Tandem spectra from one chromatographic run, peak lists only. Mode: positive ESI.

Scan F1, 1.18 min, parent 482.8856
{"mzs": [274.8481,314.8552,316.8632,368.8830,374.8180,435.8576,446.8220,462.8371,464.8701,482.8909],
 "intensities": [37,47,43,63,57,44,39,37,74,100]}

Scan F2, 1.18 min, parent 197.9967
{"mzs": [102.9707,119.0018,156.9790,173.9671,174.9715,176.9797,180.9480,186.0643,194.9836,197.9959],
 "intensities": [30,21,40,36,61,19,26,49,20,100]}

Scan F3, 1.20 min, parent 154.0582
{"mzs": [78.9977,106.9892,118.9409,124.9998,132.0456,133.9789,136.9505,141.0446,142.9834,154.0572],
 "intensities": [20,14,16,16,43,16,11,21,25,100]}

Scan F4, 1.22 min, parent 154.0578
{"mzs": [97.9558,106.9929,124.9723,124.9996,130.9931,137.0074,142.9848,144.0285,154.0575],
 "intensities": [16,48,34,35,5,17,20,19,100]}

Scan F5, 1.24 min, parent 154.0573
{"mzs": [95.0886,124.9709,125.0018,128.0221,131.9713,133.9804,139.9743,141.0356,144.0255,154.0567],
 "intensities": [6,9,15,9,9,16,9,9,8,100]}

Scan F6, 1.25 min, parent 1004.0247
{"mzs": [157.0295,157.0819,321.9369,700.7077,753.2383,755.3081,943.9002,943.9935,944.9938,945.9473],
 "intensities": [10,10,11,9,13,8,9,100,43,10]}

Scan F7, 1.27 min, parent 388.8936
{"mzs": [292.9131,293.1109,316.8534,334.8605,336.8877,340.3867,354.8864,366.8646,370.8838,388.8961],
 "intensities": [71,60,61,81,63,57,62,61,57,100]}

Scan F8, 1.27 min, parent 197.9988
{"mzs": [121.9328,136.0847,148.0403,148.9355,162.9724,163.0822,168.0463,174.9808,181.0202,191.0313],
 "intensities": [42,21,29,27,34,24,30,100,20,25]}

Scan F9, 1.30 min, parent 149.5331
{"mzs": [84.9598,102.9674,127.0088,130.9881,134.9885,146.0260],
 "intensities": [100,92,75,56,97,65]}

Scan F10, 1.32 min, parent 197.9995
{"mzs": [86.9648,137.0735,174.9719,174.9943,175.9535,178.9621,179.9897,188.9721,194.0355,197.9999],
 "intensities": [21,22,36,29,24,17,26,23,26,100]}

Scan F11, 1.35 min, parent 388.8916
{"mzs": [308.9179,332.8699,334.8661,350.8757,352.8748,359.2380,370.8787,372.8850,387.2418,388.8859],
 "intensities": [39,40,39,40,53,31,100,55,35,78]}

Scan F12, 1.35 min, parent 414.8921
{"mzs": [311.8892,314.8518,338.8835,350.8717,354.3452,360.8563,368.8854,386.8870,406.1770,414.8905],
 "intensities": [46,94,45,56,42,67,61,84,78,100]}

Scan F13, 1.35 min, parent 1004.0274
{"mzs": [84.0815,84.1170,659.6487,684.7032,864.8627,888.0615,900.6321,943.9926,945.0012,949.5454],
 "intensities": [18,10,12,11,10,14,9,100,12,11]}

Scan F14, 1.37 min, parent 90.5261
{"mzs": [79.0148,88.0230,88.5260],
 "intensities": [100,95,72]}

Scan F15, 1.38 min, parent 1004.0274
{"mzs": [682.7286,682.7896,785.6594,875.6049,894.1546,935.2903,943.9821,944.1304,944.9204,944.9794],
 "intensities": [16,12,11,12,12,12,100,22,10,33]}

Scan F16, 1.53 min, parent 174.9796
{"mzs": [111.0808,117.0163,125.9702,145.9796,155.9677,156.9634,157.0844,158.0013,164.9600,174.9828],
 "intensities": [4,4,6,5,5,13,5,7,5,100]}

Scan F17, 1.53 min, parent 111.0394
{"mzs": [74.9752,87.0053,88.0219,91.0285,97.0297],
 "intensities": [27,29,65,29,100]}

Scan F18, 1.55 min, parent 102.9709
{"mzs": [84.9598,88.0234,94.9898],
 "intensities": [100,22,8]}

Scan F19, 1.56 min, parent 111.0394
{"mzs": [88.0218,90.5258,90.5599,97.0273,99.5289],
 "intensities": [34,60,26,21,100]}

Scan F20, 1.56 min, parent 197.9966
{"mzs": [128.0156,136.9580,146.9594,151.8080,156.9606,174.9734,175.9701,181.0274,181.9463,198.0001],
 "intensities": [13,45,13,5,54,100,34,21,20,39]}

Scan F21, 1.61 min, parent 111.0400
{"mzs": [88.0226,88.0705,97.0266,99.0169,100.0314],
 "intensities": [100,8,40,23,26]}

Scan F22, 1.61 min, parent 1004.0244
{"mzs": [84.9143,523.9604,775.6734,808.7022,943.9918,944.9876,945.0361,947.2587,947.8633,1000.9681],
 "intensities": [10,7,7,6,100,17,6,9,6,7]}

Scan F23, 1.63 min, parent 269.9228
{"mzs": [194.9150,198.9277,216.9434,233.8926,233.9662,234.9519,235.9564,239.9375,250.9404,252.9632],
 "intensities": [29,42,31,27,26,76,47,43,46,100]}

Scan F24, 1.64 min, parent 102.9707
{"mzs": [79.0213,84.9605,84.9915,88.0218,98.0301,102.9728],
 "intensities": [34,100,32,41,6,62]}

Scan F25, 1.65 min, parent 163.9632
{"mzs": [115.0080,115.9695,126.9900,133.9823,135.0070,136.0635,137.9660,146.9838,154.0551,163.9625],
 "intensities": [35,100,27,43,28,27,31,31,28,22]}

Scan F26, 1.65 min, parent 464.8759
{"mzs": [314.8499,368.8829,374.8172,392.8326,394.8222,410.8392,412.8377,428.8597,446.8598,464.8736],
 "intensities": [30,41,24,47,23,27,23,57,100,81]}

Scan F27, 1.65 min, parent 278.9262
{"mzs": [185.9054,189.0421,194.9084,200.9267,206.8898,212.9203,221.9274,225.0630,266.9520,269.9216],
 "intensities": [72,36,58,31,31,52,53,31,33,100]}

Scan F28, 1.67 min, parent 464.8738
{"mzs": [286.3232,314.8558,350.8766,368.8891,374.8149,392.8389,396.8272,410.8524,428.8563,446.8689],
 "intensities": [21,30,26,34,36,52,21,29,100,79]}

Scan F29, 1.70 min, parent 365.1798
{"mzs": [95.0898,263.1313,280.9316,292.3609,310.8759,319.9164,321.1205,336.8869,363.3021,365.1773],
 "intensities": [10,9,10,10,9,9,9,13,9,100]}

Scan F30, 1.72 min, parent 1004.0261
{"mzs": [84.0808,453.9465,547.7789,752.0208,795.3051,831.5562,943.9888,944.1631,944.9964,946.0267],
 "intensities": [8,7,9,10,11,7,100,11,30,9]}

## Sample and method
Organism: Homo sapiens
Acquired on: maXis
Extract: ethanol-water 1:1
Material: facial skin swab
Clinical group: healthy
Method: C18 reverse phase, ESI positive, maXis
Project: Shiseido skin samples
